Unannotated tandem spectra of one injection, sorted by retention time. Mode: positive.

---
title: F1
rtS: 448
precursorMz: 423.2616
data:
- [180.994, 100]
- [152.999, 45]
- [162.983, 34]
- [199.005, 16]
- [134.987, 11]
- [237.058, 4]
- [181.997, 4]
- [163.986, 2]
- [154.002, 1]
- [171.009, 1]
- [311.133, 1]
- [255.069, 1]

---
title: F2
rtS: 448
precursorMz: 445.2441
data:
- [443.346, 100]
- [445.244, 22]
- [389.180, 10]
- [315.105, 8]
- [179.072, 7]
- [259.040, 6]
- [333.116, 5]
- [371.169, 2]
- [343.173, 2]
- [177.033, 2]
- [390.183, 2]
- [287.109, 1]
- [316.108, 1]

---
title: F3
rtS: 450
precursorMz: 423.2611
data:
- [180.994, 100]
- [152.998, 45]
- [162.983, 34]
- [199.005, 16]
- [134.987, 11]
- [237.058, 5]
- [181.997, 4]
- [311.133, 1]
- [154.002, 1]
- [89.062, 1]
- [255.071, 1]
- [171.009, 1]
- [106.992, 1]
- [182.999, 1]

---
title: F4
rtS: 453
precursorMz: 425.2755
data:
- [180.994, 100]
- [152.998, 57]
- [162.982, 37]
- [425.275, 31]
- [199.004, 14]
- [134.987, 10]
- [181.997, 4]
- [237.058, 3]
- [171.006, 2]
- [255.069, 2]
- [89.060, 2]
- [133.086, 2]
- [153.999, 1]
- [182.998, 1]
- [106.991, 1]
- [251.088, 1]
- [83.088, 1]

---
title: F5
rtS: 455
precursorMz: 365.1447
data:
- [365.145, 100]
- [131.004, 12]
- [343.202, 8]
- [243.103, 8]
- [167.023, 8]
- [145.022, 6]
- [95.086, 6]
- [163.028, 6]
- [177.011, 6]
- [121.106, 5]
- [335.174, 5]
- [181.043, 5]

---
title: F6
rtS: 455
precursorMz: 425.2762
data:
- [180.993, 100]
- [152.998, 53]
- [425.277, 33]
- [162.981, 30]
- [199.004, 14]
- [179.074, 10]
- [134.990, 9]
- [133.091, 8]
- [89.062, 7]
- [407.318, 6]
- [361.316, 5]
- [163.984, 4]

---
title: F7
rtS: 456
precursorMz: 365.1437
data:
- [365.144, 100]
- [321.228, 10]
- [243.103, 7]
- [207.065, 5]
- [105.035, 5]
- [322.236, 5]
- [95.091, 5]
- [339.251, 5]

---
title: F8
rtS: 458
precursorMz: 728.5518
data:
- [377.274, 100]
- [374.266, 91]
- [374.768, 45]
- [378.277, 15]
- [375.268, 12]
- [337.211, 8]
- [197.124, 7]
- [206.130, 7]
- [243.148, 5]
- [393.239, 3]
- [375.770, 2]
- [337.280, 2]
- [376.264, 2]
- [263.241, 2]
- [338.216, 2]
- [379.279, 2]
- [149.015, 2]
- [355.223, 2]
- [319.200, 1]
- [123.119, 1]
- [376.765, 1]

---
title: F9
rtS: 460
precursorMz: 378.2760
data:
- [378.275, 100]
- [89.063, 55]
- [133.087, 46]
- [150.066, 16]
- [149.061, 15]
- [195.128, 15]
- [159.118, 11]
- [149.017, 11]
- [341.210, 11]
- [85.105, 10]
- [171.121, 10]
- [71.089, 10]
- [337.210, 10]
- [161.135, 10]
- [147.083, 9]
- [117.074, 9]
- [145.105, 8]
- [81.074, 8]
- [269.230, 7]
- [119.085, 7]

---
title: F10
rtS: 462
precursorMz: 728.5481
data:
- [377.272, 100]
- [374.265, 19]
- [378.275, 16]
- [374.765, 10]
- [337.210, 3]
- [375.266, 2]
- [206.130, 2]
- [379.275, 1]
- [197.123, 1]
- [243.147, 1]
- [263.241, 1]
- [725.475, 1]
- [133.088, 1]

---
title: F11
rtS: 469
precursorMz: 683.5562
data:
- [353.272, 100]
- [350.264, 22]
- [354.276, 21]
- [231.147, 12]
- [350.766, 11]
- [112.031, 3]
- [351.267, 3]
- [355.279, 2]
- [223.052, 2]
- [387.249, 1]
- [121.036, 1]

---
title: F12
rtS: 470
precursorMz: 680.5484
data:
- [353.272, 100]
- [350.264, 38]
- [231.147, 18]
- [350.766, 17]
- [354.276, 16]
- [112.030, 5]
- [351.267, 4]
- [223.053, 3]
- [387.249, 2]
- [121.035, 2]

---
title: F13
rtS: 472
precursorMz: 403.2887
data:
- [403.290, 100]
- [120.083, 34]
- [163.079, 18]
- [105.034, 9]
- [166.088, 7]
- [313.255, 6]
- [119.088, 6]
- [145.103, 5]
- [171.120, 4]
- [159.119, 4]
- [173.132, 4]
- [135.117, 4]

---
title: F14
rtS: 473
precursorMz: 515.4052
data:
- [231.147, 100]
- [112.030, 92]
- [350.264, 86]
- [223.053, 78]
- [515.400, 61]
- [350.768, 41]
- [121.036, 39]
- [331.222, 37]
- [387.250, 27]
- [351.267, 17]
- [405.257, 16]
- [149.015, 15]
- [313.215, 14]
- [167.025, 14]
- [332.225, 8]
- [388.251, 8]
- [224.058, 8]
- [232.150, 7]
- [131.003, 6]
- [95.088, 5]
- [239.239, 5]
- [295.194, 4]
- [513.365, 4]
- [241.065, 4]
- [406.267, 4]
- [351.765, 4]
- [114.027, 4]
- [84.017, 4]
- [349.227, 4]
- [103.025, 4]
- [314.219, 3]
- [83.086, 3]
- [233.147, 3]
- [461.288, 3]
- [513.323, 3]
- [109.103, 3]

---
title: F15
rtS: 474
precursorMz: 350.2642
data:
- [331.220, 100]
- [223.051, 52]
- [313.208, 51]
- [149.015, 46]
- [112.031, 38]
- [131.003, 36]
- [167.026, 23]
- [332.225, 22]
- [313.279, 21]
- [231.147, 18]
- [295.201, 16]
- [121.035, 11]
- [314.216, 10]
- [95.088, 9]
- [239.240, 7]
- [333.227, 7]
- [99.022, 5]
- [350.268, 5]
- [191.024, 4]
- [100.992, 4]
- [85.103, 4]
- [112.994, 4]
- [109.103, 4]
- [150.021, 3]
- [103.027, 3]
- [137.135, 3]
- [123.121, 3]

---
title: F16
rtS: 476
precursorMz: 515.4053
data:
- [350.264, 100]
- [231.147, 48]
- [350.766, 44]
- [331.221, 38]
- [223.052, 29]
- [387.248, 24]
- [112.030, 20]
- [313.211, 16]
- [149.014, 13]
- [405.259, 12]
- [240.153, 11]
- [351.266, 9]
- [167.025, 9]
- [131.003, 9]
- [332.225, 7]
- [313.279, 6]
- [515.401, 6]
- [388.253, 6]
- [121.036, 6]
- [349.233, 4]
- [406.260, 3]
- [295.200, 3]
- [85.102, 3]
- [95.086, 3]
- [239.240, 3]
- [212.138, 3]
- [314.215, 3]
- [232.149, 2]
- [359.266, 2]
- [370.777, 2]
- [203.133, 2]
- [351.769, 2]
- [109.103, 2]
- [369.233, 2]
- [71.088, 2]
- [461.286, 2]

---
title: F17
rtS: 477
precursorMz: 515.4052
data:
- [350.264, 100]
- [231.147, 59]
- [350.765, 52]
- [331.220, 49]
- [387.247, 33]
- [223.053, 31]
- [112.030, 23]
- [313.210, 23]
- [149.015, 15]
- [240.152, 14]
- [405.259, 14]
- [332.226, 10]
- [131.004, 10]
- [167.025, 10]
- [515.399, 9]
- [351.268, 9]
- [121.035, 9]
- [313.277, 8]
- [295.197, 6]
- [388.248, 5]
- [349.233, 5]
- [359.268, 5]
- [239.239, 4]
- [109.103, 4]
- [406.263, 4]
- [232.148, 3]
- [95.088, 3]
- [203.136, 3]
- [314.211, 3]
- [212.137, 3]
- [85.103, 3]
- [359.769, 2]
- [370.775, 2]
- [369.238, 2]
- [224.055, 2]
- [513.386, 2]

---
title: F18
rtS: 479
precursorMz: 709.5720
data:
- [353.272, 100]
- [379.288, 76]
- [354.276, 21]
- [363.272, 20]
- [380.292, 18]
- [363.773, 9]
- [231.147, 6]
- [376.280, 6]
- [350.264, 4]
- [244.155, 3]
- [355.279, 3]
- [376.782, 2]
- [381.295, 2]
- [364.275, 2]
- [350.765, 2]
- [240.153, 2]
- [223.052, 1]
- [112.031, 1]

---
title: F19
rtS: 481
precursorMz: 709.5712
data:
- [353.273, 100]
- [379.288, 80]
- [354.276, 21]
- [380.291, 20]
- [363.272, 20]
- [363.774, 10]
- [365.142, 7]
- [231.147, 7]
- [376.281, 6]
- [350.263, 4]
- [244.157, 4]
- [376.783, 4]
- [355.282, 2]
- [381.294, 2]
- [364.276, 2]
- [350.762, 2]
- [112.030, 2]
- [366.144, 2]
- [240.152, 2]
- [707.492, 2]
- [223.049, 1]
- [355.197, 1]
- [339.227, 1]
- [377.284, 1]
- [121.037, 1]
- [707.444, 1]
- [387.253, 1]

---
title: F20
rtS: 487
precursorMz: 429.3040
data:
- [429.305, 100]
- [120.083, 37]
- [427.314, 16]
- [381.319, 11]
- [166.087, 11]
- [301.147, 6]
- [121.102, 5]
- [136.076, 5]
- [137.135, 4]

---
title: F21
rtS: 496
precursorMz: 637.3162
data:
- [581.253, 100]
- [637.316, 37]
- [393.092, 37]
- [582.256, 33]
- [525.190, 33]
- [337.028, 28]
- [147.119, 9]
- [526.193, 8]
- [583.261, 8]
- [394.097, 5]
- [469.127, 5]
- [239.051, 4]
- [338.032, 4]
- [295.113, 2]
- [527.195, 2]
- [395.101, 2]
- [470.132, 1]
- [227.051, 1]
- [355.039, 1]
- [83.051, 1]
- [449.156, 1]
- [260.996, 1]
- [163.019, 1]
- [189.167, 1]

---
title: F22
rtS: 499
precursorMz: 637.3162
data:
- [581.252, 100]
- [637.315, 38]
- [393.092, 34]
- [525.189, 33]
- [582.256, 31]
- [337.029, 27]
- [526.192, 11]
- [147.120, 7]
- [469.127, 6]
- [239.051, 5]
- [583.256, 5]
- [394.097, 5]
- [295.113, 4]
- [338.033, 4]
- [325.203, 4]
- [527.199, 3]
- [449.158, 2]
- [470.131, 2]
- [395.097, 2]
- [581.145, 2]
- [283.266, 2]
- [634.428, 2]
- [351.173, 2]
- [337.111, 2]
- [411.100, 1]
- [584.271, 1]
- [227.052, 1]
- [635.393, 1]
- [635.459, 1]

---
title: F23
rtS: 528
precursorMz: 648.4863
data:
- [337.109, 100]
- [338.113, 12]
- [99.081, 10]
- [175.135, 10]
- [87.045, 10]
- [117.092, 8]
- [115.077, 6]
- [108.087, 6]
- [157.126, 6]
- [137.111, 5]
- [233.179, 4]
- [264.269, 4]
- [278.991, 2]
- [79.063, 2]

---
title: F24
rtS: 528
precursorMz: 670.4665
data:
- [670.468, 100]
- [505.339, 6]
- [447.299, 4]
- [389.255, 4]
- [117.090, 3]
- [175.135, 3]
- [407.205, 2]
- [667.524, 2]
- [631.169, 2]
- [157.092, 2]
- [632.177, 2]
- [313.200, 2]

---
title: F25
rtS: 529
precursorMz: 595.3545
data:
- [593.339, 100]
- [595.354, 97]
- [537.277, 28]
- [539.292, 14]
- [465.209, 5]
- [593.260, 5]
- [540.296, 5]
- [463.200, 4]
- [538.274, 4]
- [481.212, 3]

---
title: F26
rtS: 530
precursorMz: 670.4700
data:
- [670.468, 100]
- [447.298, 6]
- [407.209, 5]
- [175.134, 4]
- [667.522, 3]
- [563.391, 3]
- [505.343, 3]
- [365.145, 2]
- [667.457, 2]
- [157.103, 2]
- [389.255, 2]
- [117.093, 2]
- [89.062, 2]
- [255.162, 2]
- [667.393, 2]
- [621.425, 2]
- [603.412, 2]
- [632.184, 2]
- [617.325, 2]

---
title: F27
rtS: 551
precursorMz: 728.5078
data:
- [728.508, 100]
- [117.093, 6]
- [447.300, 5]
- [563.377, 4]
- [505.343, 4]
- [725.403, 4]
- [255.157, 3]
- [186.125, 3]
- [622.430, 3]
- [724.983, 2]
- [679.473, 2]
- [621.424, 2]
- [371.245, 2]
- [389.251, 2]
- [233.175, 2]
- [506.343, 2]
- [175.135, 2]
- [680.464, 2]
- [184.077, 2]
- [448.297, 1]

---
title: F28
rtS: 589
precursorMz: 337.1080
data:
- [337.107, 100]
- [335.179, 8]

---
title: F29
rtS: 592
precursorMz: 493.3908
data:
- [493.390, 100]
- [318.791, 5]
- [336.805, 5]
- [381.799, 3]
- [111.119, 2]

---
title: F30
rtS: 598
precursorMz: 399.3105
data:
- [399.312, 100]
- [150.094, 33]
- [115.964, 10]
- [132.081, 8]
- [105.072, 6]

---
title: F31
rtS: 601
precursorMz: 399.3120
data:
- [399.312, 100]
- [150.092, 17]
- [105.071, 5]
- [105.036, 4]

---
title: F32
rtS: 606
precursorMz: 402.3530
data:
- [137.061, 100]
- [177.092, 67]
- [402.353, 54]
- [138.067, 29]
- [400.315, 22]
- [136.054, 19]
- [163.076, 13]
- [399.309, 12]
- [150.068, 11]
- [178.095, 9]
- [191.108, 7]
- [149.097, 5]
- [386.381, 4]
- [116.974, 4]
- [149.058, 4]
- [111.119, 4]
- [400.362, 4]
- [108.059, 4]
- [123.047, 4]
- [97.102, 4]
- [69.073, 4]
- [105.037, 4]

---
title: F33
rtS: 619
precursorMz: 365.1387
data:
- [365.139, 100]
- [243.101, 11]

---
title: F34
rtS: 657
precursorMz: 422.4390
data:
- [422.440, 100]
- [180.991, 87]
- [152.994, 48]
- [162.982, 32]
- [170.155, 20]
- [199.002, 17]
- [200.207, 10]
- [134.984, 9]
- [172.172, 9]
- [321.145, 5]
- [394.442, 4]

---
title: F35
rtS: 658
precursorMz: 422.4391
data:
- [180.991, 100]
- [422.440, 67]
- [152.996, 36]
- [162.981, 31]
- [199.001, 16]
- [170.155, 14]
- [134.985, 12]
- [181.994, 8]
- [198.183, 6]
- [324.334, 5]
- [237.051, 5]
- [82.065, 5]
- [153.999, 4]

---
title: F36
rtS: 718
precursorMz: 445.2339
data:
- [443.334, 100]
- [445.231, 41]
- [389.175, 14]
- [333.105, 13]
- [259.033, 8]
- [179.068, 7]
- [315.095, 7]
- [390.175, 5]

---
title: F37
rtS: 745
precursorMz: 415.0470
data:
- [149.060, 100]
- [105.033, 31]
- [283.026, 24]
- [239.000, 19]
- [150.983, 16]
- [212.983, 14]
- [195.011, 13]
- [265.019, 9]
- [230.995, 7]
- [150.062, 6]
- [168.993, 5]
- [194.978, 4]
- [176.999, 4]
- [220.989, 4]
- [240.007, 4]
- [257.012, 4]
- [284.032, 4]
- [266.912, 2]
- [303.183, 2]
- [415.045, 2]

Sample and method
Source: Homo sapiens
Instrument: maXis
Preparation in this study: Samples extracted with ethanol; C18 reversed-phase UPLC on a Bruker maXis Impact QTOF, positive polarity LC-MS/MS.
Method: C18 RP-UPLC maXis Impact positive mode
Material: feces
Clinical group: healthy late preterm infant
Tags: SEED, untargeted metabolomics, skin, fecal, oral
